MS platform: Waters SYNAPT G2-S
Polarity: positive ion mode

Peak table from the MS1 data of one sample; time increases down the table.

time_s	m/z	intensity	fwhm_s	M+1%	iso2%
746	529.883	5.2e2	3	-	-
746	345.087	5.2e2	7	-	-
746	483.254	4.8e2	14	-	-
746	410.174	4.7e2	4	-	-
746	627.278	4.7e2	17	-	-
746	816.386	4.6e2	11	-	-
747	378.164	6.3e2	4	-	-
748	445.174	6.7e2	6	-	-
748	594.281	6.4e2	3	-	-
748	261.078	5.9e2	21	-	-
748	278.101	5.7e2	7	-	-
748	405.163	5.5e2	10	-	-
748	646.333	4.8e2	12	-	-
748	505.229	9.4e2	28	-	-
748	536.164	5.7e2	14	-	-
748	745.349	8.8e2	10	49	-
748	533.228	8.1e2	6	-	-
748	236.091	8.0e2	14	-	-
748	546.916	6.5e2	7	-	-
748	260.094	5.2e2	32	-	-
748	622.302	4.8e2	3	-	-
748	599.787	4.6e2	2	-	-
748	575.293	8.6e2	8	57	-
748	418.150	7.8e2	11	-	-
748	589.211	6.5e2	12	-	-
748	687.298	5.9e2	13	-	-
748	494.231	5.5e2	4	-	-
748	752.236	5.4e2	23	-	-
748	534.241	4.9e2	3	-	-
748	675.307	4.8e2	4	-	-
749	304.085	9.3e2	27	-	-
749	595.265	7.1e2	3	-	-
749	491.212	5.3e2	6	-	-
749	635.307	5.1e2	27	-	-
749	166.086	5.0e2	6	-	-
749	631.266	9.0e2	7	-	-
749	475.172	5.7e2	16	-	-
749	392.153	5.4e2	3	-	-
750	485.204	9.5e2	30	-	-
750	434.196	8.5e2	20	-	-
750	843.389	7.0e2	9	-	-
750	562.248	5.0e2	10	-	-
750	378.165	6.8e2	9	-	-
750	835.239	5.2e2	7	-	-
750	341.181	5.1e2	34	-	-
750	698.313	4.9e2	7	-	-
750	473.133	4.5e2	6	-	-
751	575.237	6.6e2	14	-	-
751	590.425	5.9e2	12	-	-
751	315.100	5.7e2	10	-	-
751	574.255	5.6e2	12	-	-
752	474.186	7.1e2	4	-	-
752	391.170	6.8e2	25	-	-
752	449.201	6.8e2	10	-	-
752	246.079	6.7e2	8	-	-
752	574.244	6.5e2	6	-	-
752	566.782	6.3e2	8	-	-
752	455.145	6.2e2	15	-	-
752	518.174	6.1e2	39	-	-
752	730.282	5.7e2	19	-	-
752	545.227	5.2e2	12	-	-
753	430.166	8.6e2	7	-	-
753	307.129	8.0e2	8	-	-
753	230.248	5.5e2	6	-	-
755	647.308	6.2e2	11	-	-
755	681.846	4.8e2	7	-	-
756	356.120	8.1e2	7	-	-
756	702.316	7.8e2	13	-	-
756	581.291	6.4e2	25	-	-
756	558.262	6.3e2	8	-	-
756	447.138	5.3e2	24	-	-
756	686.238	5.2e2	6	-	-
756	594.281	5.0e2	12	-	-
756	575.301	4.8e2	10	-	-
757	572.225	8.5e2	4	-	-
757	491.219	6.6e2	10	-	-
757	183.194	4.5e2	10	-	-
758	533.228	8.2e2	11	-	-
759	502.202	8.5e2	4	-	-
759	621.289	8.3e2	23	-	-
759	433.182	8.2e2	17	-	-
759	646.327	7.2e2	4	-	-
759	551.256	6.8e2	29	-	-
759	615.207	5.5e2	6	-	-
759	482.248	5.2e2	3	-	-
759	462.205	7.7e2	14	-	-
759	557.244	6.5e2	5	-	-
759	605.279	5.3e2	18	-	-
760	405.166	8.7e2	3	-	-
760	503.213	6.3e2	16	-	-
760	507.219	5.5e2	6	-	-
760	252.123	5.3e2	22	-	-
760	608.302	4.8e2	19	-	-
760	410.179	4.6e2	13	-	-
760	397.142	7.8e2	34	-	-
760	635.303	6.9e2	5	-	-
760	485.209	6.3e2	4	-	-
760	181.086	5.3e2	21	-	-
760	554.291	5.2e2	9	-	-
760	812.345	5.2e2	6	-	-
760	647.320	4.6e2	4	-	-
760	431.162	6.9e2	1	-	-
760	595.263	6.1e2	5	-	-
760	241.272	5.3e2	16	-	-
760	718.343	4.9e2	25	-	-
761	558.227	7.0e2	5	-	-
761	352.215	6.8e2	17	-	-
761	251.039	5.2e2	10	-	-
761	511.238	5.1e2	6	-	-
762	374.144	8.8e2	46	-	-
762	268.299	5.9e2	28	-	-
762	303.107	5.6e2	27	-	-
762	575.236	5.6e2	11	-	-
762	403.151	5.4e2	16	-	-
762	611.314	5.3e2	11	-	-
762	276.089	5.2e2	14	-	-
762	271.128	4.8e2	16	-	-
762	628.267	4.8e2	6	-	-
762	723.360	4.7e2	4	-	-
762	542.919	4.7e2	5	-	-
762	575.292	4.7e2	2	-	-
762	324.156	4.6e2	3	-	-
762	746.359	4.5e2	6	-	-
762	480.214	6.8e2	4	-	-
762	277.118	6.1e2	35	-	-
762	686.248	5.3e2	3	-	-
762	309.008	4.5e2	20	-	-
763	505.235	8.1e2	2	-	-
763	546.913	7.1e2	5	-	-
763	551.256	7.1e2	4	-	-
763	574.246	6.3e2	11	-	-
763	706.347	4.6e2	21	-	-
763	466.237	8.2e2	4	-	-
763	491.215	6.0e2	12	-	-
763	184.074	5.7e2	6	-	-
763	172.042	5.4e2	14	-	-
763	368.181	5.4e2	16	-	-
763	638.320	4.8e2	3	-	-
763	459.182	4.7e2	16	-	-
764	688.294	4.9e2	6	-	-
764	378.165	7.3e2	6	-	-
764	528.197	7.2e2	23	-	-
764	388.152	6.6e2	7	-	-
764	445.180	6.6e2	6	-	-
764	742.358	6.2e2	5	-	-
764	503.220	6.1e2	11	-	-
764	401.140	5.1e2	12	-	-
764	773.347	4.6e2	11	-	-
765	280.096	7.7e2	23	-	-
765	330.099	6.4e2	4	-	-
765	127.075	5.5e2	19	-	-
765	260.092	4.9e2	12	-	-
766	586.250	6.6e2	22	-	-
766	647.307	6.3e2	8	-	-
766	507.220	6.0e2	9	-	-
766	338.146	5.9e2	14	-	-
766	455.147	5.5e2	5	-	-
766	242.283	4.8e2	2	-	-
766	505.230	8.6e2	8	-	-
766	816.390	6.7e2	9	-	-
766	643.281	6.0e2	9	-	-
766	457.165	4.7e2	10	-	-
766	671.271	4.6e2	11	-	-
766	227.003	4.5e2	22	-	-
766	483.253	5.3e2	16	-	-
766	525.228	5.2e2	6	-	-
766	286.310	5.1e2	10	-	-
766	679.337	4.7e2	7	-	-
767	761.219	5.5e2	28	-	-
767	310.130	4.9e2	7	-	-
767	622.291	4.6e2	9	-	-
769	560.237	8.3e2	5	-	-
769	502.207	5.1e2	6	-	-
770	418.152	6.4e2	8	-	-
770	591.280	6.2e2	6	-	-
770	832.243	7.8e2	3	-	-
770	431.180	4.8e2	5	-	-
771	275.104	5.2e2	33	-	-
771	294.144	4.6e2	34	-	-
771	599.236	8.6e2	10	-	-
771	397.143	6.9e2	16	-	-
771	575.797	6.6e2	3	-	-
771	329.114	6.1e2	7	-	-
771	558.233	5.4e2	11	-	-
771	530.225	5.2e2	4	-	-
771	279.133	4.7e2	20	-	-
771	158.951	4.6e2	37	-	-
771	560.245	7.4e2	5	-	-
771	715.310	5.5e2	16	-	-
772	699.302	4.9e2	3	-	-
772	514.236	4.6e2	3	-	-
773	436.182	4.8e2	32	-	-
773	760.221	9.1e2	5	-	-
773	649.293	7.2e2	9	-	-
773	427.152	6.8e2	50	-	-
773	254.121	6.4e2	19	-	-
773	578.251	6.2e2	5	-	-
773	573.231	4.9e2	4	-	-
775	564.273	7.6e2	10	44	-
775	773.357	5.6e2	15	-	-
775	455.146	5.6e2	4	-	-
775	657.290	5.5e2	3	-	-
775	445.181	5.2e2	8	-	-
775	412.218	5.0e2	27	-	-
775	702.303	4.9e2	11	-	-
775	560.228	8.4e2	5	-	-
775	170.978	7.9e2	16	-	-
775	706.346	6.6e2	22	-	-
775	574.247	6.5e2	4	-	-
775	418.170	6.3e2	7	-	-
775	405.164	6.0e2	5	-	-
775	528.751	5.5e2	10	-	-
775	175.119	4.7e2	23	-	-
775	533.232	7.8e2	3	-	-
775	206.995	6.3e2	7	-	-
775	719.318	5.5e2	3	-	-
775	717.367	5.4e2	14	-	-
775	599.792	4.7e2	6	-	-
776	576.270	9.2e2	8	-	-
776	320.115	8.6e2	19	-	-
776	702.317	8.2e2	5	-	-
776	545.224	7.7e2	17	-	-
776	730.281	6.9e2	11	-	-
776	746.355	6.6e2	22	-	-
776	396.196	5.3e2	26	-	-
776	724.369	5.0e2	7	-	-
776	681.850	4.8e2	6	-	-
776	471.177	7.9e2	10	-	-
776	491.218	5.5e2	11	-	-
776	200.092	5.1e2	25	-	-
776	790.364	4.6e2	23	-	-
776	906.264	7.1e2	8	-	-
776	627.289	5.9e2	3	-	-
777	520.239	5.5e2	22	-	-
778	503.211	7.3e2	13	-	-
778	610.814	5.6e2	26	-	-
778	575.298	5.0e2	8	-	-
778	617.247	4.7e2	5	-	-
778	159.047	6.9e2	8	-	-
778	752.234	6.2e2	22	-	-
778	463.204	5.1e2	5	-	-
778	657.289	4.7e2	11	-	-
779	524.229	8.8e2	1	-	-
779	493.235	6.9e2	2	-	-
779	518.174	6.5e2	13	-	-
779	746.369	5.7e2	7	-	-
779	565.272	5.3e2	13	-	-
779	251.040	4.8e2	14	-	-
779	786.346	4.5e2	4	-	-
779	542.216	6.0e2	29	-	-
779	338.161	5.5e2	8	-	-
779	670.827	4.5e2	16	-	-
780	483.253	5.2e2	5	-	-
780	714.298	9.1e2	3	-	-
780	647.305	6.2e2	6	-	-
780	719.320	5.8e2	5	-	-
780	631.284	5.3e2	4	-	-
781	485.206	9.1e2	21	-	-
781	670.269	7.9e2	12	-	-
781	241.273	7.4e2	6	-	-
781	834.237	6.8e2	9	-	-
781	600.288	6.6e2	8	-	-
781	111.092	5.5e2	9	-	-
781	574.258	4.8e2	10	-	-
781	745.346	9.1e2	5	-	-
781	631.265	8.8e2	11	-	-
781	324.155	8.0e2	15	-	-
781	295.129	7.7e2	45	-	-
781	467.238	6.5e2	7	-	-
781	405.170	6.2e2	4	-	-
781	463.195	5.1e2	11	-	-
781	715.311	5.1e2	2	-	-
781	516.221	5.0e2	10	-	-
781	682.353	4.5e2	7	-	-
781	449.199	6.9e2	21	-	-
781	502.198	6.3e2	9	-	-
781	362.368	6.2e2	23	-	-
781	658.283	6.1e2	2	-	-
781	635.311	4.9e2	6	-	-
781	381.167	4.7e2	6	-	-
781	701.324	8.6e2	5	-	-
781	631.276	7.6e2	5	-	-
781	224.093	7.0e2	4	-	-
781	595.263	6.6e2	21	-	-
781	397.139	6.3e2	12	-	-
781	352.214	6.0e2	30	-	-
781	581.292	5.6e2	16	-	-
781	558.228	5.1e2	19	-	-
781	575.258	5.0e2	6	-	-
781	718.343	4.9e2	20	-	-
781	716.326	4.8e2	6	-	-
781	692.331	4.7e2	8	-	-
781	526.277	4.7e2	5	-	-
784	648.299	8.9e2	5	-	-
784	428.034	8.1e2	7	-	-
785	556.261	5.0e2	5	-	-
785	303.108	4.9e2	13	-	-
785	181.086	4.6e2	23	-	-
785	657.324	5.1e2	5	-	-
786	560.237	6.7e2	3	-	-
786	474.187	6.5e2	25	-	-
786	453.189	6.5e2	23	-	-
786	645.281	5.9e2	3	-	-
786	557.243	5.5e2	2	-	-
786	405.164	4.9e2	6	-	-
786	268.299	4.9e2	22	-	-
786	528.752	4.5e2	7	-	-
786	155.089	4.5e2	25	-	-
786	275.096	8.5e2	8	-	-
786	646.335	7.0e2	3	-	-
786	445.182	6.7e2	5	-	-
786	534.242	6.6e2	3	-	-
786	418.170	5.1e2	11	-	-
786	310.130	5.1e2	11	-	-
786	476.205	4.6e2	9	-	-
786	485.207	9.1e2	15	-	-
786	515.211	8.1e2	7	-	-
786	586.258	7.2e2	6	-	-
786	675.330	6.7e2	5	-	-
786	578.256	6.3e2	14	-	-
786	510.256	5.5e2	10	-	-
786	628.263	4.8e2	3	-	-
786	589.209	4.5e2	13	-	-
787	537.268	8.7e2	25	-	-
787	816.389	7.7e2	18	-	-
787	600.293	5.6e2	3	-	-
787	433.186	5.2e2	10	-	-
787	272.097	4.9e2	8	-	-
787	630.287	8.8e2	3	-	-
787	505.231	8.7e2	4	-	-
787	715.316	6.1e2	7	-	-
787	261.078	5.6e2	20	-	-
787	330.099	5.4e2	4	-	-
787	347.131	5.1e2	3	-	-
788	361.141	8.9e2	14	-	-
788	635.304	5.6e2	8	58	-
788	368.180	5.2e2	19	-	-
789	545.224	8.6e2	12	-	-
789	485.202	7.5e2	5	-	-
789	392.156	7.2e2	7	-	-
789	631.280	9.1e2	8	-	-
789	363.159	6.8e2	48	-	-
789	544.172	6.7e2	12	-	-
789	338.161	6.6e2	18	-	-
789	533.223	6.4e2	15	-	-
789	457.162	6.2e2	9	-	-
789	518.175	5.9e2	3	-	-
789	447.138	5.9e2	16	-	-
789	275.094	5.8e2	15	-	-
789	200.092	5.2e2	5	-	-
789	462.205	4.8e2	5	-	-
789	741.307	9.2e2	20	-	-
789	615.206	9.1e2	8	-	-
789	278.103	5.2e2	15	-	-
789	646.829	5.1e2	8	-	-
789	883.385	5.0e2	4	-	-
789	529.257	4.7e2	5	-	-
789	686.199	8.8e2	12	-	-
789	524.225	8.3e2	19	-	-
789	491.215	6.1e2	21	-	-
789	520.234	5.9e2	3	-	-
789	494.233	5.3e2	1	-	-
789	564.277	4.7e2	3	-	-
790	270.144	9.2e2	24	-	-
790	434.196	8.7e2	3	-	-
790	687.298	7.8e2	2	-	-
790	785.344	7.6e2	7	-	-
790	646.332	5.7e2	19	71	-
790	795.399	5.1e2	5	-	-
790	574.255	5.0e2	5	-	-
790	575.243	4.9e2	4	-	-
790	560.244	7.9e2	5	-	-
790	328.121	7.7e2	6	-	-
790	616.260	7.3e2	27	-	-
790	772.345	6.6e2	3	-	-
790	602.297	5.2e2	4	-	-
790	184.993	4.9e2	10	-	-
790	474.192	4.9e2	2	-	-
790	817.389	4.7e2	5	-	-
790	362.370	7.3e2	6	-	-
790	578.255	4.9e2	10	-	-
791	647.306	6.5e2	8	-	-
791	801.319	6.1e2	4	-	-
791	275.100	5.5e2	3	-	-
791	410.179	5.2e2	12	-	-
791	702.310	8.3e2	9	-	-
791	345.088	6.0e2	14	-	-
791	604.266	5.7e2	6	-	-
791	391.171	5.6e2	3	-	-
791	547.239	5.0e2	3	-	-
791	175.119	4.9e2	5	-	-
791	252.122	4.8e2	37	-	-
791	561.797	4.8e2	3	-	-
792	405.168	5.9e2	16	-	-
792	472.171	5.0e2	6	-	-
792	363.156	4.8e2	3	-	-
792	454.160	6.4e2	31	-	-
792	645.276	5.5e2	4	-	-
792	649.288	5.4e2	12	-	-
792	471.180	8.5e2	13	-	-
